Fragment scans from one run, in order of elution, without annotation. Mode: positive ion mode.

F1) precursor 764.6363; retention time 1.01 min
226.949 8
340.280 58
341.282 12
404.957 7
508.411 8
520.432 7
550.445 10
551.443 9
592.495 7
622.487 10
634.500 17
635.506 17
747.627 8
764.640 100

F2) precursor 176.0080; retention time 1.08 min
97.993 100
98.991 14
99.987 13
101.002 21
106.999 76
108.000 20
116.004 56
125.008 8
137.000 74
137.057 7
137.998 13
140.009 14
146.006 54
147.001 8

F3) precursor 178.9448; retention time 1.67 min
97.993 11
98.990 21
101.002 100
101.943 7
107.995 9
108.997 7
116.008 8
117.001 13
132.007 7
137.996 12
140.002 13
140.995 7
142.025 7
151.008 8

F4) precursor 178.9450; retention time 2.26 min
101.002 100
103.001 9
107.998 9
124.040 9
134.954 14
137.006 13
140.957 10
141.968 12
144.984 9
146.007 10
148.006 12
157.037 10
158.958 11
159.962 11

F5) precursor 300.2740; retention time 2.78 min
141.153 7
162.970 17
164.964 7
168.074 7
173.020 7
176.993 7
183.125 8
219.095 12
222.091 7
222.974 7
240.987 8
257.241 7
272.091 8
300.276 100

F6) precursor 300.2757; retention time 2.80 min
171.047 4
213.168 4
214.020 4
217.043 4
219.096 13
220.101 4
221.079 5
231.098 4
241.059 4
263.732 7
283.172 5
285.120 6
292.272 4
300.276 100

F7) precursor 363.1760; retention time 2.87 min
179.104 22
223.093 18
253.081 24
269.090 15
274.117 16
285.117 16
287.177 21
291.194 23
309.211 15
329.172 17
345.167 25
346.144 15
361.167 35
363.174 100

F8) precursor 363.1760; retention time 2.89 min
150.986 6
159.040 6
175.109 9
275.092 11
297.132 7
310.069 6
325.079 6
327.085 7
329.170 9
333.158 6
345.159 6
361.162 14
361.232 11
363.176 100

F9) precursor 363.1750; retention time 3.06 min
151.106 11
189.057 10
190.061 12
215.175 8
219.060 12
236.142 8
275.087 23
278.085 8
343.159 9
343.198 10
345.161 16
346.159 10
361.161 37
363.175 100

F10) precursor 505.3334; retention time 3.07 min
105.069 10
147.088 12
174.098 10
220.046 10
241.044 10
270.242 10
291.150 10
316.073 10
349.210 9
400.730 10
427.100 10
489.199 9
503.261 13
505.331 100

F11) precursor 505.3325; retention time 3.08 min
124.080 15
141.054 8
191.121 9
202.054 10
208.133 8
245.065 9
262.123 8
263.153 9
344.660 9
422.252 9
455.201 9
485.184 11
503.316 15
505.333 100

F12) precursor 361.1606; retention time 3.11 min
101.002 7
131.084 7
179.012 7
189.055 13
190.052 7
191.105 8
217.130 7
252.035 7
275.087 15
281.091 7
344.150 9
345.108 12
345.172 15
361.160 100

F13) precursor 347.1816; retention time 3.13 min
105.068 5
207.064 5
217.127 7
259.086 9
259.178 5
267.179 8
269.137 5
285.115 4
285.165 5
286.216 5
313.180 7
331.154 6
345.164 62
347.182 100

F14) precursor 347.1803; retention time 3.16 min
92.051 11
153.095 9
161.096 12
164.874 9
179.000 12
180.054 10
209.036 11
215.035 10
251.138 10
268.165 12
328.308 10
345.166 72
345.207 14
347.180 100

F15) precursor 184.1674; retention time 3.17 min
93.066 8
115.950 9
116.985 10
117.069 7
126.981 9
130.058 7
136.126 10
141.065 8
143.953 8
154.135 7
155.102 8
156.130 8
170.081 7
184.168 100

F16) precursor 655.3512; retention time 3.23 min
163.037 21
178.999 13
299.960 10
329.171 20
331.185 100
332.188 26
341.169 12
345.163 29
347.180 67
348.183 21
351.157 12
353.175 10
382.682 10
655.354 11

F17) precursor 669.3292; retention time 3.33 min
131.044 5
146.071 8
163.035 5
164.042 8
178.999 4
218.089 10
247.083 4
259.091 12
263.060 4
331.187 4
345.140 9
347.182 100
348.184 19
363.149 6

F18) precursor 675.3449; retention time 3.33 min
146.071 13
163.037 13
164.041 13
185.017 23
218.088 12
259.092 21
347.182 100
348.150 11
348.187 46
351.151 42
352.155 19
353.161 12
369.158 20
373.193 12

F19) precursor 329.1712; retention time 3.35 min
128.064 5
137.056 7
147.080 5
178.998 8
191.069 8
197.030 5
235.025 5
288.193 5
289.176 8
311.155 7
312.217 4
313.183 7
327.155 11
329.172 100

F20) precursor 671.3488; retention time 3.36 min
164.044 6
189.088 8
194.971 6
197.010 7
218.094 9
259.094 64
260.095 8
329.172 10
331.190 10
345.136 11
345.162 7
347.183 100
348.182 15
349.194 12

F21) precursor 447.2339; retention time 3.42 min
219.138 4
226.955 4
255.106 4
268.107 5
303.172 7
313.672 5
322.183 4
326.102 4
339.052 4
359.187 4
432.158 4
437.691 4
445.230 6
447.235 100

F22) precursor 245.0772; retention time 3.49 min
120.080 8
123.005 8
139.070 9
154.073 7
162.970 10
189.077 8
198.112 9
209.085 9
217.158 8
229.149 8
235.096 8
243.079 13
243.103 8
245.077 100

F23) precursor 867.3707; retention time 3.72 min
437.193 9
453.167 100
454.168 24
455.165 17

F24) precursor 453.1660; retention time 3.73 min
135.118 10
157.097 9
239.163 8
285.116 9
310.942 9
314.317 8
327.170 9
337.199 10
366.180 10
391.008 9
407.166 9
428.252 9
448.230 9
453.167 100

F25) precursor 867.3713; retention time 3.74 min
453.165 100
454.167 18
455.167 12

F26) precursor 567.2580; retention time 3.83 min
164.068 10
177.089 10
215.121 14
222.958 10
268.103 11
268.168 11
316.165 10
366.104 9
437.198 11
449.225 11
489.139 10
507.236 16
536.237 12
567.256 100

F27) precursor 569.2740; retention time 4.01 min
138.061 9
395.282 14
421.205 9
453.237 7
467.205 7
481.224 9
508.576 7
509.247 9
529.488 8
538.987 8
541.277 10
542.296 16
567.256 15
569.275 100

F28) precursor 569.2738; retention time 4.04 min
188.153 5
344.239 4
435.215 5
437.208 6
509.258 9
510.260 9
538.249 5
539.262 5
541.286 7
542.311 5
551.289 4
566.699 4
567.262 8
569.275 100

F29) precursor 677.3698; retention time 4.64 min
111.042 3
293.048 4
321.075 3
354.233 3
359.220 5
361.227 3
450.551 3
479.231 3
515.312 17
521.294 3
557.305 4
660.313 3
674.371 3
677.371 100

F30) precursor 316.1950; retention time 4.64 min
155.070 20
173.133 22
175.110 20
199.111 21
201.152 18
212.144 19
237.114 18
266.119 24
267.120 18
275.200 28
279.225 20
283.200 20
298.236 34
316.194 100

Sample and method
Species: Cyanobacteria
MS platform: maXis
Preparation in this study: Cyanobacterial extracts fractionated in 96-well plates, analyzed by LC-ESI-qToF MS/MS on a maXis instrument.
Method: LC-ESI-qToF MS/MS, maXis
Data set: Cyanobacteria
